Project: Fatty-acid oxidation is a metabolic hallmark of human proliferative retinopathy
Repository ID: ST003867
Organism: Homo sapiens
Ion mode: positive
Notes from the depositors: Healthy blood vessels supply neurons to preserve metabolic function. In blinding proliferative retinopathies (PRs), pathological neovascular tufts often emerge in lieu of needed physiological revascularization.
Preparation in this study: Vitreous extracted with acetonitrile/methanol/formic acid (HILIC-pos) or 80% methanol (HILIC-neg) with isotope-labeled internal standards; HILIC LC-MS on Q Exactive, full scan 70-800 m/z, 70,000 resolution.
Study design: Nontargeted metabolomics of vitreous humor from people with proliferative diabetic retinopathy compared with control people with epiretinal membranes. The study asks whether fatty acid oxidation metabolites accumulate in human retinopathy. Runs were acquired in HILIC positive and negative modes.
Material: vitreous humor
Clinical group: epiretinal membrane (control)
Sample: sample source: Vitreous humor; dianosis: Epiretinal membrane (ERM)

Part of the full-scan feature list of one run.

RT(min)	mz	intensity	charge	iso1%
0.40	73.065	4.6e6	-	-
0.41	135.101	1.8e7	1	7
0.42	73.065	4.4e6	-	-
0.42	114.091	3.4e6	1	6
0.42	198.185	3.5e6	-	-
0.44	135.101	1.7e7	-	-
0.44	73.065	4.2e6	-	-
0.47	114.091	3.4e6	-	-
0.55	89.060	2.5e6	-	-
0.61	198.185	3.3e6	-	-
0.61	114.091	2.8e6	-	-
0.62	73.065	2.8e6	-	-
0.65	135.101	1.0e7	-	-
0.65	114.091	2.6e6	-	-
0.65	73.065	2.5e6	-	-
0.80	114.091	2.4e6	-	-
0.90	135.101	7.3e6	-	-
0.96	124.087	2.3e6	-	-
1.37	135.101	5.7e6	-	-
1.41	214.090	1.2e7	-	-
1.45	135.101	5.4e6	-	-
1.59	369.351	2.1e7	1	29
1.60	214.089	1.1e7	-	-
1.63	663.453	9.7e6	1	46
1.63	536.165	7.6e6	1	39
1.63	219.174	5.6e6	1	15
1.64	621.310	8.0e6	1	32
1.65	371.101	4.4e6	1	3
1.66	637.305	1.6e7	1	35
1.66	654.332	7.4e6	1	33
1.68	391.284	7.8e6	1	24
1.68	531.274	5.4e6	1	34
1.68	363.253	2.7e6	1	21
1.69	259.190	6.5e6	1	13
1.70	315.253	4.2e7	1	19
1.70	241.180	3.9e6	1	13
1.70	332.279	2.5e6	1	16
1.71	149.023	3.1e7	-	-
1.71	185.117	2.4e6	1	9
1.72	279.159	2.4e7	1	19
1.72	199.169	5.0e6	1	10
1.72	111.117	3.8e6	1	8
1.72	299.139	2.8e6	1	16
1.72	585.271	4.9e6	1	33
1.73	149.023	5.3e7	1	9
1.73	205.086	1.3e7	1	13
1.73	484.254	1.3e7	1	24
1.73	506.238	2.4e6	1	25
1.74	163.075	4.6e6	1	11
1.74	269.099	4.1e6	-	-
1.76	531.408	2.6e6	1	33
1.77	269.099	6.6e6	1	18
1.77	249.185	4.2e6	1	16
1.78	214.089	1.2e7	-	-
1.78	119.085	3.1e6	-	-
1.79	452.322	7.6e6	1	21
1.79	119.085	5.7e6	-	-
1.85	119.085	1.1e7	-	-
1.86	267.172	1.9e7	1	13
1.86	211.109	5.9e6	1	8
1.86	98.984	4.2e6	-	-
1.86	155.047	2.6e6	-	-
1.88	123.080	3.7e6	-	-
1.91	119.085	4.0e7	1	4
1.91	214.089	1.4e7	-	-
1.92	354.285	3.1e6	1	18
1.92	415.211	2.9e8	1	27
1.92	399.251	1.3e8	1	20
1.92	119.085	4.4e7	1	11
1.92	432.238	4.1e7	1	25
1.92	135.080	1.5e7	1	8
1.92	281.138	1.5e7	1	14
1.92	437.193	9.6e6	1	24
1.92	460.269	8.4e6	1	26
1.92	212.020	4.2e6	1	8
1.92	397.201	4.1e6	1	25
1.92	453.167	3.2e6	1	29
1.92	299.162	2.3e6	1	13
1.93	119.085	4.5e7	1	11
1.93	295.118	4.0e6	1	19
1.94	119.085	3.7e7	-	-
1.95	338.341	1.8e7	1	20
1.95	387.193	4.2e6	1	24
1.95	123.080	2.6e6	-	-
1.96	226.180	1.8e7	1	13
1.96	228.196	1.4e7	1	12
1.96	244.191	6.1e6	1	12
1.96	198.185	5.1e6	-	-
1.96	208.169	4.6e6	1	14
1.96	209.153	4.2e6	1	13
1.96	383.327	3.1e6	1	21
1.96	191.143	2.9e6	1	13
1.96	173.132	2.3e6	1	14
1.99	431.315	2.3e6	1	33
1.99	115.112	9.2e6	1	15
2.01	191.164	4.2e7	1	11
2.01	173.153	7.1e6	1	10
2.01	354.336	6.5e6	1	20
2.01	213.146	4.2e6	1	10
2.01	156.138	2.8e6	1	8
